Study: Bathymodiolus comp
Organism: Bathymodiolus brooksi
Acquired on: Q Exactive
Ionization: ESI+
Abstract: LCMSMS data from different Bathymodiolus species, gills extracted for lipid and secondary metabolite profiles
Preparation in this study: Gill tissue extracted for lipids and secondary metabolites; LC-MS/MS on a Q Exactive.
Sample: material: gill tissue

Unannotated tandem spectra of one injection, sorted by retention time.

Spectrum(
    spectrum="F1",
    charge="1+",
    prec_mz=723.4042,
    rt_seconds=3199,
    peak_list={57.946: 4, 89.060: 5, 90.978: 15, 133.086: 5, 284.260: 17, 324.843: 4, 344.156: 29, 346.173: 15, 362.167: 5, 372.186: 31, 426.086: 6, 426.137: 46, 444.150: 15, 452.151: 5, 469.181: 100, 470.184: 5, 495.199: 6, 694.345: 4}
)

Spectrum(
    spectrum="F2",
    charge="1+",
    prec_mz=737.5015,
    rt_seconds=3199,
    peak_list={59.050: 3, 86.097: 2, 90.977: 8, 146.982: 5, 168.079: 24, 184.074: 2, 211.938: 2, 491.341: 2, 653.572: 2, 737.503: 100}
)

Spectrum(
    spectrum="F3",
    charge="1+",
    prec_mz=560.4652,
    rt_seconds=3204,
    peak_list={59.050: 6, 64.942: 1, 89.060: 1, 90.977: 1, 263.864: 1, 265.765: 1, 270.875: 1, 275.796: 1, 284.259: 5, 300.866: 1, 306.240: 28, 332.254: 1, 336.800: 1, 360.786: 1, 362.787: 1, 364.781: 2, 461.271: 9, 560.465: 100}
)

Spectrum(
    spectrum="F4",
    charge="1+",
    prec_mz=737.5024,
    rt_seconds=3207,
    peak_list={59.050: 2, 90.977: 7, 146.982: 2, 168.078: 25, 184.073: 7, 303.021: 2, 669.974: 2, 737.501: 100}
)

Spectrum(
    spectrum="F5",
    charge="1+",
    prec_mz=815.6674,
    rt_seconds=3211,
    peak_list={86.097: 5, 184.073: 4, 373.862: 2, 419.328: 100, 420.331: 9, 437.338: 32, 438.341: 3, 476.311: 3, 566.031: 2, 751.325: 2}
)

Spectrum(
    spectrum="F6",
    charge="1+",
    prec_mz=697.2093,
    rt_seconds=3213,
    peak_list={59.050: 6, 61.047: 4, 89.060: 5, 90.977: 21, 262.253: 7, 285.859: 6, 286.854: 31, 301.141: 27, 302.866: 39, 303.867: 11, 304.865: 100, 341.008: 5, 392.263: 5, 395.332: 6, 407.021: 5, 525.274: 8, 527.271: 6}
)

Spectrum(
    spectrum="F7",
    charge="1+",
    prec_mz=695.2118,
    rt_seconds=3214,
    peak_list={90.977: 8, 95.086: 3, 109.101: 3, 243.174: 5, 258.877: 4, 282.859: 3, 283.859: 4, 284.855: 27, 300.869: 20, 301.871: 9, 302.867: 100, 302.901: 4, 395.331: 9, 523.278: 12, 525.271: 12, 527.274: 12, 681.195: 11, 682.197: 3}
)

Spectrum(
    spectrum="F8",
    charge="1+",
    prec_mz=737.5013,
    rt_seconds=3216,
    peak_list={59.050: 3, 74.986: 2, 86.097: 2, 90.977: 5, 144.046: 2, 146.982: 4, 152.181: 2, 168.078: 36, 184.074: 11, 267.248: 2, 284.258: 3, 310.275: 4, 373.239: 3, 501.931: 2, 517.332: 2, 737.501: 100}
)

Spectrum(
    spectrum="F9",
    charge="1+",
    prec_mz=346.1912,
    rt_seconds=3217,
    peak_list={69.070: 4, 81.070: 4, 83.086: 4, 95.086: 4, 109.101: 4, 210.874: 4, 212.872: 6, 255.157: 7, 266.248: 11, 270.876: 4, 273.167: 5, 274.872: 5, 284.258: 100, 285.262: 25, 287.146: 7, 338.801: 5, 343.161: 4, 346.192: 36}
)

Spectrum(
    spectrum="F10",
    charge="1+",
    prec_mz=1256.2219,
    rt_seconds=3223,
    peak_list={442.764: 9, 517.853: 23, 519.851: 45, 520.850: 11, 521.848: 36, 572.671: 14, 611.771: 29, 612.776: 23, 613.772: 98, 614.775: 11, 615.774: 11, 637.754: 28, 638.757: 23, 639.752: 100, 640.754: 12, 655.766: 11, 656.765: 9, 657.763: 50}
)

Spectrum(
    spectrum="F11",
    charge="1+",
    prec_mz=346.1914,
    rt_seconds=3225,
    peak_list={67.055: 4, 81.071: 5, 90.977: 4, 95.086: 5, 109.101: 4, 210.873: 4, 212.872: 5, 255.157: 8, 266.248: 11, 270.877: 4, 273.167: 6, 274.870: 6, 284.258: 100, 285.262: 26, 287.146: 7, 338.801: 5, 343.161: 5, 346.192: 35}
)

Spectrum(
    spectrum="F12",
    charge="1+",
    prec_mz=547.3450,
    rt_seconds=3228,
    peak_list={56.050: 3, 67.055: 3, 69.070: 4, 81.070: 4, 83.086: 4, 95.086: 4, 97.101: 4, 121.101: 3, 135.116: 3, 292.262: 4, 310.274: 100, 311.279: 23, 547.343: 89}
)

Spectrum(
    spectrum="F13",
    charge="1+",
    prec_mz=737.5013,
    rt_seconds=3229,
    peak_list={59.050: 4, 68.023: 2, 86.097: 2, 90.977: 8, 105.994: 2, 146.982: 4, 168.079: 31, 169.084: 2, 184.074: 15, 267.841: 2, 284.260: 2, 310.274: 4, 326.207: 2, 345.852: 2, 431.666: 2, 459.411: 2, 737.502: 100}
)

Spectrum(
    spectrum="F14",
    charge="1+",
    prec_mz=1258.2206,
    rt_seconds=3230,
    peak_list={519.852: 39, 520.852: 11, 521.849: 40, 522.850: 12, 523.849: 23, 572.674: 8, 574.672: 13, 600.688: 8, 613.773: 39, 614.774: 37, 615.771: 92, 616.773: 8, 639.752: 40, 640.754: 32, 641.749: 100, 657.763: 16, 658.761: 14, 659.761: 48}
)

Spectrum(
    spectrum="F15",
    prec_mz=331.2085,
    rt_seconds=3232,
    peak_list={98.985: 18, 240.866: 4, 258.877: 19, 268.263: 13, 269.267: 87, 270.270: 12, 284.856: 6, 302.867: 23, 303.867: 2, 331.209: 100}
)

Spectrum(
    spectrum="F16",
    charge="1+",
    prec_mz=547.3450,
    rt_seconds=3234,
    peak_list={56.050: 4, 67.055: 2, 69.070: 5, 81.070: 4, 83.086: 3, 90.977: 2, 95.086: 3, 97.101: 3, 121.101: 3, 135.117: 2, 292.264: 4, 310.274: 100, 311.279: 22, 547.343: 89}
)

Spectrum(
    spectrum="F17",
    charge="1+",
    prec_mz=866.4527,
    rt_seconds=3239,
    peak_list={86.097: 88, 90.977: 6, 125.000: 11, 163.016: 11, 181.026: 20, 250.000: 9, 251.999: 23, 293.989: 9, 294.992: 10, 295.988: 25, 314.000: 9, 417.240: 12, 476.313: 45, 477.315: 21, 500.314: 100, 501.319: 44, 502.323: 12, 507.153: 14}
)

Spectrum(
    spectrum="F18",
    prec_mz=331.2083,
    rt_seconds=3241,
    peak_list={98.985: 15, 240.866: 3, 258.877: 20, 268.263: 11, 269.267: 82, 270.270: 13, 284.856: 6, 302.867: 24, 303.867: 2, 331.209: 100}
)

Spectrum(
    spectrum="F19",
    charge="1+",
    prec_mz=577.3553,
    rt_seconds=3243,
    peak_list={86.097: 2, 90.977: 4, 196.211: 2, 257.036: 2, 487.327: 2, 497.281: 8, 505.335: 3, 517.333: 2, 577.353: 100}
)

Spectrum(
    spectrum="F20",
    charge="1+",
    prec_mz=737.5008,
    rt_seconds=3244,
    peak_list={86.097: 2, 89.060: 2, 90.977: 4, 119.876: 2, 124.994: 2, 168.078: 31, 184.073: 15, 310.274: 4, 538.062: 2, 737.502: 100}
)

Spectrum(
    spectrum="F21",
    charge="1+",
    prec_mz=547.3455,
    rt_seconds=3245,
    peak_list={56.050: 3, 67.055: 3, 69.070: 3, 81.070: 3, 83.086: 3, 90.977: 3, 95.086: 3, 97.101: 2, 109.101: 2, 121.101: 3, 135.117: 2, 292.262: 4, 310.274: 100, 311.280: 19, 364.780: 2, 547.343: 69}
)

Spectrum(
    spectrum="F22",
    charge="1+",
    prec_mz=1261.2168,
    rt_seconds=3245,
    peak_list={446.768: 16, 521.848: 35, 522.851: 22, 523.847: 75, 524.846: 16, 525.847: 34, 576.670: 12, 578.670: 17, 616.767: 11, 617.768: 65, 618.770: 56, 619.767: 100, 643.749: 63, 644.748: 51, 645.746: 100, 661.757: 29, 662.761: 24, 663.758: 48}
)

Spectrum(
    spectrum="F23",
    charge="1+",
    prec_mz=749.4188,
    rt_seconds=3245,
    peak_list={59.050: 3, 86.097: 4, 90.977: 4, 146.982: 4, 184.074: 13, 310.274: 10, 315.129: 3, 372.187: 100, 373.190: 6, 390.199: 17, 450.141: 3, 452.155: 21, 495.197: 25, 567.435: 3}
)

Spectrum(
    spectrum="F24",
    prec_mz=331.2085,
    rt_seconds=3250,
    peak_list={98.985: 12, 240.866: 3, 258.877: 20, 259.878: 2, 268.263: 12, 269.267: 78, 270.270: 11, 284.856: 6, 302.867: 23, 303.868: 2, 331.209: 100}
)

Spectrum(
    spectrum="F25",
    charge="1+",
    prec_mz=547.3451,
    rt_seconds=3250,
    peak_list={55.055: 2, 56.050: 3, 67.052: 3, 69.070: 3, 81.071: 4, 83.086: 4, 95.086: 4, 121.101: 3, 135.116: 2, 292.264: 5, 310.274: 100, 311.279: 22, 364.782: 2, 547.343: 74}
)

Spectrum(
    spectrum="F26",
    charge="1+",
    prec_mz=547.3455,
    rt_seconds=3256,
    peak_list={56.050: 4, 67.054: 2, 69.071: 3, 81.070: 4, 83.086: 4, 89.060: 2, 90.977: 2, 95.086: 4, 97.101: 2, 109.101: 2, 121.101: 3, 123.117: 2, 135.117: 2, 292.264: 5, 310.274: 100, 311.279: 22, 547.343: 69}
)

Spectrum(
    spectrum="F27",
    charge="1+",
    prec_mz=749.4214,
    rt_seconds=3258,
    peak_list={59.050: 3, 86.097: 7, 90.977: 9, 146.982: 9, 184.073: 9, 310.274: 10, 315.129: 3, 358.170: 3, 372.187: 100, 372.235: 3, 373.190: 8, 390.198: 13, 450.141: 3, 452.154: 21, 485.741: 2, 495.198: 24, 567.438: 2, 608.393: 2}
)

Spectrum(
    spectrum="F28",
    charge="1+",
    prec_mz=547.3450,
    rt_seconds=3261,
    peak_list={56.050: 3, 67.055: 2, 69.070: 5, 81.070: 4, 83.086: 3, 95.086: 4, 97.101: 2, 121.101: 3, 135.117: 2, 292.263: 5, 310.274: 100, 311.280: 20, 547.343: 67}
)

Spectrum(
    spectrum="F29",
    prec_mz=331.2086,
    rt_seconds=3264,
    peak_list={98.985: 15, 240.867: 3, 258.877: 16, 259.878: 2, 268.263: 13, 269.267: 82, 270.270: 11, 284.856: 6, 302.867: 20, 331.209: 100}
)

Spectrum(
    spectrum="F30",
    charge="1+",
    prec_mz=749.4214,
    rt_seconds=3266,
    peak_list={86.097: 7, 90.977: 4, 146.982: 6, 184.073: 11, 310.275: 9, 358.171: 3, 372.188: 100, 373.193: 6, 390.198: 13, 452.157: 22, 495.196: 31, 496.193: 2}
)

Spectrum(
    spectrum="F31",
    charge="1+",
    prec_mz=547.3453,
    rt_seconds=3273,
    peak_list={56.050: 3, 57.070: 2, 67.055: 3, 69.071: 5, 81.070: 4, 83.086: 3, 89.060: 2, 95.086: 5, 97.101: 3, 107.086: 2, 109.101: 2, 121.101: 3, 135.117: 4, 292.264: 5, 310.274: 100, 311.279: 22, 547.343: 78}
)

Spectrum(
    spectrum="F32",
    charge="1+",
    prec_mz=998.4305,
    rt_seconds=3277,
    peak_list={81.070: 3, 86.097: 34, 90.977: 3, 146.982: 74, 311.257: 12, 463.223: 3, 476.312: 3, 500.315: 3, 569.785: 3, 571.474: 15, 577.296: 3, 577.796: 9, 578.295: 9, 578.793: 2, 593.454: 100, 594.456: 18, 717.446: 6, 776.514: 3}
)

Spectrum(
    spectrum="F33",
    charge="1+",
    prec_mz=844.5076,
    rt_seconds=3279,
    peak_list={72.081: 2, 83.086: 3, 86.097: 37, 90.977: 4, 93.071: 2, 104.107: 4, 121.101: 3, 146.982: 55, 184.073: 2, 311.257: 7, 463.222: 4, 476.313: 10, 500.315: 13, 571.473: 15, 593.454: 100, 594.458: 15, 717.440: 9, 776.515: 2}
)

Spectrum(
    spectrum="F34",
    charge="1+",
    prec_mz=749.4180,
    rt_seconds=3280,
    peak_list={59.050: 3, 81.070: 2, 86.097: 7, 90.977: 9, 95.086: 4, 104.107: 3, 146.982: 6, 184.074: 15, 310.275: 12, 315.130: 4, 358.170: 2, 372.187: 100, 373.191: 7, 390.197: 12, 451.118: 2, 452.157: 17, 495.196: 22, 546.482: 2}
)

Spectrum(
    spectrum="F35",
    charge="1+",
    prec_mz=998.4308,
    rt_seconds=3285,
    peak_list={71.074: 2, 86.097: 28, 95.086: 2, 146.982: 66, 311.257: 12, 463.223: 4, 476.313: 2, 500.314: 9, 571.475: 13, 577.792: 2, 578.295: 4, 578.792: 3, 593.454: 100, 594.458: 20, 717.447: 12}
)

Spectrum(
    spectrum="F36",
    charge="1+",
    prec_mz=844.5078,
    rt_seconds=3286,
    peak_list={67.055: 4, 83.086: 4, 86.097: 34, 95.086: 4, 121.102: 2, 146.982: 62, 184.074: 7, 311.259: 12, 460.325: 2, 463.221: 3, 476.311: 6, 500.314: 20, 501.315: 3, 571.470: 12, 593.453: 100, 594.456: 18, 717.445: 9, 718.453: 2}
)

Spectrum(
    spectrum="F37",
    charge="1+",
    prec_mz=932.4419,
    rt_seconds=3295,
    peak_list={71.073: 3, 86.097: 37, 90.978: 3, 146.982: 78, 311.257: 12, 463.222: 6, 500.315: 3, 571.470: 10, 572.473: 7, 580.791: 3, 593.454: 100, 594.457: 43, 595.458: 13, 596.741: 6, 597.234: 3, 606.244: 3, 674.240: 6, 717.444: 10}
)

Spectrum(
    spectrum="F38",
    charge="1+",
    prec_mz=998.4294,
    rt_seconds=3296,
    peak_list={86.097: 33, 146.982: 65, 184.073: 2, 311.258: 11, 463.222: 4, 476.314: 5, 500.317: 7, 568.791: 2, 571.473: 16, 577.295: 4, 577.793: 4, 578.295: 5, 593.454: 100, 594.458: 20, 717.446: 8}
)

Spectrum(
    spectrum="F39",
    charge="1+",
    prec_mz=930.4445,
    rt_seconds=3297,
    peak_list={67.022: 6, 86.097: 34, 146.982: 65, 311.258: 12, 476.311: 4, 500.313: 6, 571.470: 13, 578.794: 4, 579.293: 7, 593.454: 100, 594.458: 19, 595.242: 4, 595.736: 4, 604.247: 6, 671.749: 4, 672.248: 5, 672.748: 4, 717.450: 7}
)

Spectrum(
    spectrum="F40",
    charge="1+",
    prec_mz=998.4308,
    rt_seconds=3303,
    peak_list={71.074: 3, 86.097: 30, 104.107: 2, 146.982: 65, 311.258: 14, 463.221: 3, 476.314: 8, 500.313: 9, 571.473: 14, 572.476: 3, 577.294: 6, 577.793: 4, 578.293: 4, 578.791: 4, 593.454: 100, 594.458: 21, 717.445: 8, 776.515: 3}
)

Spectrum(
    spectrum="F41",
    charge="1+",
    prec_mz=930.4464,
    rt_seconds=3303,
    peak_list={86.097: 35, 146.982: 74, 266.983: 5, 311.258: 14, 463.221: 6, 476.314: 5, 500.312: 6, 571.472: 13, 578.792: 6, 579.291: 7, 593.453: 100, 594.457: 13, 595.741: 5, 603.749: 5, 604.745: 6, 672.246: 6, 672.750: 5, 717.441: 9}
)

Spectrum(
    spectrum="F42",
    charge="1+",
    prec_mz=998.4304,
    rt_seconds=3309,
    peak_list={71.074: 3, 86.097: 33, 146.982: 61, 311.259: 13, 476.314: 13, 477.315: 4, 500.312: 7, 571.472: 14, 577.295: 3, 578.291: 3, 593.454: 100, 594.458: 16, 717.448: 8}
)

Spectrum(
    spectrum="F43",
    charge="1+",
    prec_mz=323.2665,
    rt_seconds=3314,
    peak_list={59.050: 10, 69.071: 4, 101.060: 3, 232.835: 10, 250.846: 5, 254.882: 3, 256.880: 3, 262.214: 100, 263.218: 9, 264.230: 4, 264.876: 3, 269.894: 7, 276.825: 5, 294.836: 54, 295.835: 5, 300.869: 3, 308.244: 4, 323.266: 14}
)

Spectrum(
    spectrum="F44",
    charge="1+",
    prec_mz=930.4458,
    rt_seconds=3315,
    peak_list={86.097: 39, 146.982: 67, 266.982: 6, 311.258: 11, 463.224: 4, 476.314: 7, 571.471: 12, 578.793: 6, 579.295: 6, 593.454: 100, 594.458: 19, 594.744: 6, 595.244: 5, 595.739: 6, 672.246: 5, 672.748: 6, 673.246: 4, 717.447: 10}
)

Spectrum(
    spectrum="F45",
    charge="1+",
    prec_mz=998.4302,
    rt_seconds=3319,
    peak_list={86.097: 37, 104.107: 5, 146.982: 70, 184.074: 5, 311.258: 12, 463.220: 4, 476.314: 22, 477.319: 6, 500.314: 7, 571.471: 13, 572.475: 3, 577.792: 5, 593.454: 100, 594.457: 22, 717.446: 9}
)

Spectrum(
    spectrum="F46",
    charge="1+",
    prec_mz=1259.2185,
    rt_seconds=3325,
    peak_list={444.765: 11, 519.851: 15, 520.851: 11, 521.849: 50, 522.849: 17, 523.847: 41, 525.845: 20, 574.671: 11, 576.669: 16, 615.770: 55, 616.772: 45, 617.769: 100, 641.750: 47, 642.751: 42, 643.748: 94, 659.762: 21, 660.761: 18, 661.759: 45}
)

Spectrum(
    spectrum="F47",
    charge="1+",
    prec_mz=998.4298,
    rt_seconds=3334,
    peak_list={81.071: 4, 86.097: 41, 95.086: 4, 146.982: 70, 184.073: 5, 311.257: 13, 463.222: 5, 476.314: 26, 477.316: 11, 500.312: 6, 568.787: 4, 571.473: 14, 576.795: 5, 577.795: 7, 578.290: 5, 593.454: 100, 594.456: 18, 717.445: 10}
)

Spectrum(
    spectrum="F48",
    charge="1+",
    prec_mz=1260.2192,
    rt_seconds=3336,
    peak_list={146.982: 10, 519.852: 16, 520.852: 11, 521.850: 50, 522.851: 14, 523.848: 41, 525.846: 15, 576.670: 14, 615.771: 49, 616.772: 44, 617.769: 97, 641.750: 44, 642.752: 41, 643.748: 100, 644.748: 12, 659.759: 24, 660.761: 18, 661.760: 45}
)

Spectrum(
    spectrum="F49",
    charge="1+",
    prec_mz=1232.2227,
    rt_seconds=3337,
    peak_list={442.768: 6, 517.854: 20, 519.852: 37, 520.852: 10, 521.849: 29, 572.673: 13, 598.689: 8, 611.774: 29, 612.777: 22, 613.773: 92, 614.777: 8, 637.754: 29, 638.756: 24, 639.752: 100, 640.754: 10, 655.764: 11, 656.766: 9, 657.763: 49}
)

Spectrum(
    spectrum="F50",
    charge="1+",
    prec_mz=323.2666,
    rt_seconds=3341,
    peak_list={57.071: 3, 59.050: 10, 69.070: 3, 81.070: 3, 95.086: 3, 109.102: 3, 232.835: 11, 250.846: 5, 262.214: 100, 263.217: 9, 264.231: 4, 269.893: 6, 276.825: 5, 294.836: 62, 295.836: 8, 300.869: 3, 308.244: 3, 323.265: 16}
)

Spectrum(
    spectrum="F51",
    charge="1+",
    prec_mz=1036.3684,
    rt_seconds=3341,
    peak_list={81.071: 3, 86.097: 37, 104.107: 3, 146.982: 100, 184.074: 6, 237.221: 3, 439.224: 3, 476.312: 13, 477.316: 4, 547.473: 24, 548.474: 9, 569.454: 60, 570.459: 18, 593.454: 6, 693.446: 17, 694.453: 3, 752.521: 6, 753.518: 3}
)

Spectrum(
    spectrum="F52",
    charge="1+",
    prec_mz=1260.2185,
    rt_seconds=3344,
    peak_list={146.982: 15, 519.851: 17, 521.849: 56, 522.850: 16, 523.847: 40, 525.847: 17, 574.673: 10, 576.669: 17, 615.770: 54, 616.772: 44, 617.769: 100, 618.772: 11, 641.752: 51, 642.751: 43, 643.748: 100, 659.761: 23, 660.760: 19, 661.759: 46}
)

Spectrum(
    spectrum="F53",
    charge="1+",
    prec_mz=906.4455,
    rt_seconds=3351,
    peak_list={81.070: 5, 83.086: 3, 86.097: 39, 95.086: 4, 104.107: 4, 146.982: 100, 237.221: 4, 439.220: 6, 476.313: 11, 477.316: 3, 547.472: 33, 548.477: 6, 569.454: 61, 570.458: 13, 593.452: 4, 648.725: 4, 649.225: 4, 693.445: 10}
)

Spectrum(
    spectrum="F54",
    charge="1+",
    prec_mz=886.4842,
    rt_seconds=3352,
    peak_list={81.070: 5, 86.097: 25, 104.107: 4, 146.982: 30, 184.074: 7, 290.245: 11, 351.299: 7, 417.241: 4, 476.313: 31, 477.315: 6, 500.313: 11, 547.472: 7, 558.485: 100, 559.489: 39, 560.492: 7, 569.455: 10, 570.453: 4, 593.453: 10}
)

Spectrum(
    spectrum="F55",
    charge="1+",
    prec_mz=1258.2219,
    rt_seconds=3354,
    peak_list={104.107: 11, 146.982: 10, 519.852: 44, 520.853: 11, 521.849: 42, 522.850: 14, 523.847: 22, 574.672: 15, 613.772: 42, 614.774: 33, 615.771: 96, 616.774: 10, 639.752: 38, 640.753: 33, 641.749: 100, 657.765: 17, 658.764: 15, 659.760: 45}
)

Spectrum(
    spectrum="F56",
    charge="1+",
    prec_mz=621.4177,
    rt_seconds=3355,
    peak_list={59.050: 2, 81.070: 1, 86.097: 2, 90.977: 1, 104.107: 1, 184.073: 10, 262.253: 3, 320.225: 3, 321.228: 1, 338.237: 27, 339.239: 8, 356.247: 18, 357.252: 4, 476.312: 1, 526.431: 1, 527.431: 1, 541.308: 1, 621.418: 100}
)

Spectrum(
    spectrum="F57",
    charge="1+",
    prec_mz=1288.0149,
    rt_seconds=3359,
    peak_list={104.107: 3, 135.117: 3, 146.982: 100, 184.073: 9, 237.223: 2, 439.219: 5, 476.313: 14, 547.473: 38, 548.477: 6, 569.454: 100, 570.458: 18, 593.452: 2, 693.444: 26, 694.450: 3, 752.515: 11, 753.524: 2}
)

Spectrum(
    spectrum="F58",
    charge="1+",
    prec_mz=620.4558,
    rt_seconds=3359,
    peak_list={59.050: 4, 86.097: 5, 184.073: 29, 320.224: 12, 338.236: 100, 339.240: 7, 356.247: 66, 357.252: 5, 476.315: 4, 526.430: 7}
)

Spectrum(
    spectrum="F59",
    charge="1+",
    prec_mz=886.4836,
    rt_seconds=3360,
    peak_list={86.097: 10, 104.107: 3, 146.982: 9, 184.073: 5, 290.245: 11, 351.297: 8, 476.313: 14, 477.317: 4, 500.313: 3, 547.473: 3, 558.486: 100, 559.488: 35, 560.492: 9, 569.452: 5, 593.456: 2}
)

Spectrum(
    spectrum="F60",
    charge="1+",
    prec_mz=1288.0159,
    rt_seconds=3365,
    peak_list={104.107: 6, 146.982: 100, 184.073: 6, 237.222: 6, 439.224: 3, 476.311: 12, 547.471: 43, 548.474: 3, 569.454: 92, 570.458: 14, 593.455: 3, 693.448: 26, 694.448: 3, 752.515: 9}
)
